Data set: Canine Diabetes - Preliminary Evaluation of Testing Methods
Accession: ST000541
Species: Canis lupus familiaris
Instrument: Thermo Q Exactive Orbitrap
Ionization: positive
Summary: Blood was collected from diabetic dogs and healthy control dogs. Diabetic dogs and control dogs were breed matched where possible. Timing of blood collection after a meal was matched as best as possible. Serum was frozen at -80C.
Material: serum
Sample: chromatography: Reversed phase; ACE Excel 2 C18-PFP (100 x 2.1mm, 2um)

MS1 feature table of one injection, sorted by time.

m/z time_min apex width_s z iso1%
72.081 0.61 1.7e5 3 - -
278.933 0.61 1.6e5 3 - -
140.917 0.61 1.6e5 3 - -
296.970 0.61 1.5e5 3 - -
114.987 0.61 1.5e5 3 - -
211.984 0.63 5.5e5 3 - -
133.097 0.63 4.7e5 3 - -
203.222 0.63 3.6e5 8 - -
156.042 0.63 2.6e5 32 - -
193.973 0.64 9.7e5 3 - -
96.042 0.64 2.3e5 7 - -
160.968 0.65 5.3e5 4 - -
244.922 0.65 4.2e5 2 - -
110.021 0.65 2.4e5 5 - -
125.032 0.65 2.3e5 7 - -
137.057 0.65 1.7e5 7 - -
123.041 0.65 1.4e5 6 - -
167.068 0.65 1.1e5 5 - -
118.972 0.65 1.0e5 3 - -
181.083 0.65 8.2e4 4 - -
125.021 0.65 8.2e4 3 - -
105.042 0.66 2.5e5 5 - -
139.036 0.66 2.2e5 5 - -
151.073 0.66 2.1e5 5 - -
132.987 0.66 1.8e5 4 - -
165.089 0.66 1.6e5 5 - -
78.031 0.66 1.4e5 4 - -
108.949 0.66 1.3e5 4 - -
185.042 0.66 1.1e5 4 - -
179.104 0.66 9.3e4 4 - -
177.061 0.67 4.5e5 2 - -
155.079 0.67 4.5e5 3 - -
169.094 0.67 4.2e5 4 - -
604.789 0.67 3.0e5 5 - -
121.037 0.67 2.0e5 4 - -
129.138 0.67 1.4e5 8 - -
327.051 0.67 1.2e5 3 - -
165.052 0.67 1.1e5 4 - -
340.781 0.68 8.4e5 2 - -
122.924 0.68 6.1e5 2 - -
226.861 0.68 4.9e5 4 - -
124.037 0.68 2.8e5 6 - -
79.990 0.68 1.7e5 3 - -
212.839 0.70 7.8e5 2 - -
154.880 0.70 7.0e5 2 - -
114.893 0.70 5.6e5 2 - -
156.877 0.70 5.5e5 2 - -
214.056 0.70 2.8e5 3 - -
138.052 0.70 2.0e5 5 - -
128.032 0.70 1.1e6 2 - -
376.731 0.70 1.1e6 1 - -
428.698 0.70 1.0e6 1 - -
260.814 0.70 9.2e5 2 - -
227.944 0.70 9.1e5 2 - -
274.791 0.70 9.1e5 2 - -
214.836 0.70 8.7e5 2 - -
177.024 0.70 8.5e5 3 - -
76.039 0.70 7.3e5 2 - -
318.772 0.70 7.0e5 2 - -
332.750 0.70 5.6e5 2 - -
185.960 0.70 4.6e5 2 - -
112.037 0.70 2.8e5 1 - -
225.034 0.71 9.6e5 2 - -
176.115 0.71 8.1e5 2 - -
206.101 0.71 5.2e5 3 - -
109.076 0.71 3.4e5 3 - -
124.897 0.71 2.2e5 2 - -
101.071 0.72 9.9e5 3 - -
128.018 0.72 5.3e5 2 - -
115.075 0.72 3.4e5 3 - -
167.021 0.72 3.3e5 3 - -
244.078 0.72 3.1e5 4 - -
184.108 0.72 2.0e5 2 - -
131.047 0.72 1.4e5 2 - -
109.028 0.73 9.5e5 2 - -
205.068 0.73 9.4e5 3 - -
99.044 0.73 6.4e5 2 - -
265.069 0.73 5.7e5 2 - -
342.138 0.73 5.5e5 2 - -
349.121 0.73 5.4e5 2 - -
96.068 0.73 4.2e5 3 - -
114.562 0.73 3.5e5 1 - -
115.039 0.73 3.3e5 2 - -
359.091 0.73 3.0e5 2 - -
101.060 0.73 2.9e5 3 - -
168.065 0.73 2.6e5 2 - -
129.091 0.73 2.6e5 3 - -
91.039 0.73 2.1e5 1 - -
134.045 0.73 1.7e5 2 - -
190.155 0.73 1.1e5 2 - -
94.005 0.73 9.6e4 3 - -
73.028 0.73 8.5e4 2 - -
290.075 0.73 4.1e5 2 - -
225.117 0.73 2.8e5 3 - -
210.087 0.73 2.2e5 1 - -
265.022 0.73 2.2e5 4 - -
86.060 0.73 2.1e5 7 - -
343.122 0.73 2.0e5 1 - -
113.060 0.73 1.9e5 3 - -
445.086 0.73 1.8e5 1 - -
135.065 0.73 1.8e5 1 - -
113.023 0.73 1.7e5 1 - -
293.144 0.73 1.6e5 1 - -
183.086 0.73 1.6e5 3 - -
106.086 0.73 8.6e4 1 - -
174.019 0.74 8.8e5 3 - -
263.072 0.74 2.0e5 2 - -
356.110 0.74 1.2e5 1 - -
390.104 0.74 1.1e6 2 - -
357.106 0.74 4.5e5 1 - -
229.049 0.74 2.3e5 2 - -
409.111 0.74 1.8e5 1 - -
129.066 0.74 1.7e5 3 - -
263.085 0.75 8.2e5 2 - -
244.128 0.75 2.6e5 2 - -
407.074 0.75 2.3e5 1 - -
266.110 0.75 1.7e5 1 - -
212.102 0.75 1.7e5 3 - -
274.089 0.75 1.4e5 2 - -
218.149 0.75 1.0e6 2 - -
177.123 0.75 7.3e5 2 - -
468.140 0.75 4.8e5 1 - -
252.107 0.75 2.7e5 2 - -
159.113 0.75 1.0e5 1 - -
234.097 0.75 9.7e4 2 - -
205.154 0.76 8.1e5 2 - -
210.967 0.76 6.4e5 2 - -
154.134 0.76 6.2e5 2 - -
296.065 0.76 4.4e5 2 - -
240.131 0.76 3.1e5 2 - -
102.066 0.76 2.9e5 4 - -
325.054 0.76 2.8e5 2 - -
334.103 0.76 2.4e5 2 - -
78.066 0.76 2.3e5 2 - -
261.048 0.76 1.9e5 2 - -
95.060 0.76 1.2e5 4 - -
315.026 0.76 9.9e4 2 - -
214.058 0.77 9.7e5 2 - -
263.111 0.77 9.6e5 2 - -
150.112 0.77 8.0e5 2 - -
170.042 0.77 6.4e5 2 - -
74.023 0.77 5.4e5 2 - -
205.024 0.77 5.3e5 2 - -
255.027 0.77 3.5e5 2 - -
178.107 0.77 3.4e5 3 - -
302.134 0.77 2.7e5 2 - -
262.015 0.77 2.6e5 2 - -
194.995 0.77 2.1e5 2 - -
206.006 0.77 1.8e5 2 - -
212.964 0.77 1.8e5 2 - -
134.092 0.77 1.5e5 2 - -
183.047 0.77 1.2e5 2 - -
175.071 0.77 8.8e4 1 - -
331.097 0.77 9.2e5 2 1 13
173.055 0.77 7.6e5 3 - -
363.130 0.77 5.1e5 2 - -
309.128 0.77 4.9e5 3 1 13
375.061 0.77 4.1e5 3 - -
264.032 0.77 2.5e5 1 - -
324.064 0.77 1.6e5 1 - -
255.107 0.77 1.5e5 2 - -
388.137 0.77 1.1e5 1 - -
191.962 0.77 9.5e4 2 - -
420.169 0.77 8.8e4 1 - -
164.092 0.78 9.9e5 3 - -
305.113 0.78 9.5e5 1 - -
306.213 0.78 9.2e5 1 - -
156.042 0.78 8.4e5 3 - -
220.066 0.78 6.8e5 2 - -
315.163 0.78 6.0e5 1 - -
164.128 0.78 4.7e5 1 - -
90.526 0.78 4.1e5 1 - -
144.992 0.78 3.8e5 20 - -
201.983 0.78 3.6e5 3 - -
75.026 0.78 3.2e5 2 - -
180.043 0.78 3.1e5 2 - -
341.148 0.78 2.9e5 2 - -
373.180 0.78 2.8e5 2 - -
385.112 0.78 2.6e5 1 - -
351.197 0.78 2.3e5 1 - -
379.094 0.78 1.7e5 1 - -
121.570 0.78 1.6e5 2 - -
163.002 0.78 1.4e5 3 - -
140.043 0.78 1.3e5 2 - -
369.045 0.78 1.2e5 1 - -
255.948 0.78 1.2e5 2 - -
357.069 0.78 1.2e5 1 - -
225.990 0.78 1.2e5 1 - -
227.010 0.78 1.0e5 1 - -
144.009 0.78 9.9e4 1 - -
139.075 0.78 9.1e4 4 - -
119.034 0.78 7.4e5 2 - -
113.071 0.78 4.5e5 4 - -
237.039 0.78 4.4e5 2 - -
177.099 0.78 3.9e5 2 - -
269.054 0.78 3.2e5 1 - -
296.046 0.78 3.1e5 1 - -
217.129 0.78 2.5e5 1 - -
105.026 0.78 2.4e5 1 - -
220.996 0.78 1.7e5 2 - -
137.044 0.78 1.7e5 1 - -
91.039 0.78 1.6e5 2 - -
160.964 0.78 1.6e5 4 - -
126.037 0.78 1.6e5 1 - -
133.097 0.78 1.5e5 2 - -
289.150 0.78 1.2e5 2 - -
130.097 0.78 1.1e5 2 - -
265.998 0.78 1.0e5 3 - -
196.063 0.78 9.0e4 1 - -
98.024 0.78 8.8e4 1 - -
163.071 0.78 8.4e4 1 - -
289.045 0.79 4.8e5 1 - -
192.979 0.79 3.8e5 2 - -
156.036 0.79 3.8e5 1 - -
173.042 0.79 3.0e5 5 - -
273.120 0.79 2.9e5 2 - -
104.528 0.79 2.8e5 2 - -
182.950 0.79 2.4e5 1 - -
262.139 0.79 2.0e5 1 - -
267.038 0.79 1.7e5 3 - -
157.122 0.79 1.5e5 10 - -
321.079 0.79 1.4e5 4 - -
145.026 0.80 1.1e6 2 - -
131.056 0.80 7.2e5 3 - -
203.015 0.80 6.9e5 2 - -
160.048 0.80 4.9e5 3 - -
95.523 0.80 4.7e5 2 - -
100.029 0.80 4.7e5 4 - -
219.083 0.80 3.8e5 2 - -
238.991 0.80 3.2e5 2 - -
138.024 0.80 3.1e5 2 - -
88.521 0.80 2.2e5 20 - -
113.023 0.80 2.1e5 299 - -
143.107 0.80 1.8e5 4 - -
316.123 0.80 1.7e5 3 - -
99.019 0.80 1.7e5 3 - -
88.051 0.80 1.4e5 2 - -
125.096 0.80 1.3e5 3 - -
113.032 0.81 1.0e6 2 - -
137.527 0.81 9.0e5 2 - -
178.024 0.81 5.4e5 2 - -
73.040 0.81 4.6e5 2 - -
243.003 0.81 4.5e5 3 - -
99.055 0.81 3.3e5 329 - -
132.102 0.81 2.6e5 2 - -
149.034 0.81 2.5e5 2 - -
310.112 0.81 2.4e5 3 - -
120.055 0.81 1.5e5 3 - -
109.034 0.81 9.1e4 4 - -
152.047 0.82 4.8e5 4 - -
102.970 0.82 3.7e5 4 - -
106.050 0.82 3.7e5 4 - -
84.959 0.82 2.9e5 4 - -
101.035 0.82 1.3e5 5 - -
147.065 0.83 1.1e6 7 - -
265.000 0.83 8.9e5 4 - -
146.081 0.83 7.8e5 4 - -
111.044 0.83 7.5e5 4 - -
81.033 0.83 6.9e5 4 - -
226.056 0.83 6.8e5 5 - -
191.102 0.83 6.4e5 3 - -
134.044 0.83 6.0e5 3 - -
231.011 0.83 5.8e5 4 - -
136.043 0.83 5.6e5 3 - -
105.104 0.83 4.0e5 3 - -
111.055 0.83 3.3e5 4 - -
83.049 0.83 2.1e5 5 - -
122.528 0.84 6.7e5 4 - -
133.050 0.84 5.0e5 4 - -
114.055 0.84 3.3e5 7 - -
71.073 0.84 1.1e5 3 - -
160.034 0.86 8.2e5 3 - -
200.023 0.86 6.8e5 2 - -
211.043 0.86 6.6e5 2 - -
137.081 0.86 5.8e5 3 - -
134.027 0.86 4.7e5 3 - -
205.082 0.86 4.1e5 4 - -
227.113 0.86 2.8e5 5 - -
159.062 0.86 2.7e5 3 - -
124.525 0.86 2.1e5 4 - -
235.092 0.86 2.0e5 4 - -
117.536 0.86 1.9e5 4 - -
119.070 0.86 1.5e5 3 - -
266.124 0.86 1.2e5 4 - -
97.064 0.86 8.1e4 9 - -
147.022 0.87 1.1e6 3 - -
161.092 0.87 6.5e5 4 - -
103.050 0.87 3.4e5 8 - -
198.025 0.87 3.1e5 3 - -
106.992 0.87 2.0e5 22 - -
188.102 0.87 2.0e5 3 - -
191.018 0.87 1.9e5 4 - -
360.149 0.87 1.9e5 3 - -
151.039 0.87 1.1e5 4 - -
125.060 0.87 1.0e5 16 - -
278.080 0.88 1.1e6 3 - -
88.076 0.88 4.6e5 10 - -
139.531 0.88 3.2e5 5 - -
199.063 0.88 2.9e5 3 - -
217.154 0.88 2.5e5 4 - -
149.940 0.88 2.3e5 16 - -
174.953 0.88 1.0e5 5 - -
152.037 0.89 9.4e5 3 - -
254.149 0.89 6.3e5 3 - -
104.034 0.89 2.8e5 6 - -
172.956 0.89 2.8e5 16 - -
88.039 0.89 2.4e5 6 - -
127.075 0.89 2.0e5 87 - -
105.003 0.89 1.2e5 5 - -
163.003 0.89 9.6e4 4 - -
85.065 0.89 9.5e4 16 - -
112.039 0.89 9.2e4 14 - -
133.073 0.90 8.9e5 5 - -
120.024 0.90 3.3e5 20 - -
98.057 0.90 3.2e5 3 - -
231.144 0.90 2.8e5 3 - -
100.932 0.90 1.1e5 13 - -
216.028 0.90 8.8e4 3 - -
107.950 0.90 8.2e4 13 - -
130.086 0.92 5.1e5 5 - -
143.526 0.92 4.7e5 3 - -
143.056 0.92 4.4e5 3 - -
152.022 0.92 2.9e5 3 - -
154.084 0.92 2.0e5 3 - -
131.081 0.92 2.0e5 3 - -
140.029 0.92 1.7e5 4 - -
94.005 0.92 1.4e5 11 - -
142.024 0.93 9.8e5 3 - -
211.043 0.93 6.2e5 4 - -
128.521 0.93 6.1e5 4 - -
206.088 0.93 5.5e5 3 - -
158.003 0.93 3.7e5 21 - -
137.526 0.93 3.4e5 3 - -
173.092 0.93 2.8e5 5 - -
142.962 0.93 1.7e5 14 - -
274.091 0.93 1.5e5 3 - -
184.060 0.93 1.5e5 3 - -
106.050 0.93 1.2e5 5 - -
163.110 0.95 1.0e6 3 - -
70.013 0.95 8.3e5 11 - -
293.206 0.95 3.6e5 2 - -
205.081 0.95 2.8e5 3 - -
97.076 0.95 2.1e5 4 - -
186.087 0.95 1.8e5 3 - -
297.152 0.95 1.7e5 2 - -
155.053 0.95 1.4e5 2 - -
185.023 0.95 1.2e5 13 - -
82.537 0.95 9.6e4 18 - -
168.032 0.96 6.5e5 3 - -
176.971 0.96 2.3e5 15 - -
111.039 0.96 2.3e5 9 - -
126.022 0.96 2.2e5 4 - -
92.522 0.96 1.9e5 22 - -
200.995 0.96 1.7e5 18 - -
110.009 0.96 1.6e5 23 - -
220.974 0.96 1.4e5 6 - -
121.050 0.96 1.2e5 10 - -
97.968 0.96 1.0e5 82 - -
169.976 0.96 9.6e4 11 - -
158.961 0.97 8.2e5 20 - -
132.065 0.97 4.9e5 3 - -
118.526 0.97 3.8e5 5 - -
197.089 0.97 3.5e5 3 - -
135.945 0.97 3.3e5 20 - -
205.001 0.97 3.0e5 5 - -
130.008 0.97 2.6e5 22 - -
82.026 0.97 1.9e5 20 - -
150.031 0.97 1.8e5 2 - -
129.102 0.97 1.7e5 2 - -
159.077 0.97 1.7e5 4 - -
223.988 0.97 1.5e5 19 - -
177.979 0.97 1.4e5 11 - -
72.081 0.97 1.3e5 2 - -
141.091 0.97 1.3e5 20 - -
111.080 0.97 1.1e5 13 - -
162.997 0.97 1.1e5 18 - -
101.528 0.97 1.1e5 10 - -
130.034 0.97 1.1e5 3 - -
167.977 0.97 9.2e4 13 - -
172.977 0.97 9.1e4 18 - -
184.985 0.99 5.2e5 316 1 8
109.520 0.99 5.0e5 6 - -
186.956 0.99 2.4e5 16 - -
104.034 0.99 2.1e5 5 - -
121.028 0.99 1.6e5 4 - -
172.071 0.99 1.6e5 3 - -
153.956 0.99 1.3e5 9 - -
145.035 0.99 1.2e5 14 - -
163.940 0.99 9.8e4 13 - -
100.515 0.99 8.5e4 5 - -
103.039 1.00 1.0e6 6 - -
115.075 1.00 2.5e5 83 - -
198.043 1.00 1.3e5 3 - -
233.124 1.01 9.6e5 3 - -
139.982 1.01 5.7e5 21 - -
185.030 1.01 5.2e5 3 - -
165.123 1.01 2.2e5 4 - -
212.102 1.01 2.1e5 3 - -
156.042 1.01 2.0e5 13 - -
205.118 1.01 1.1e5 3 - -
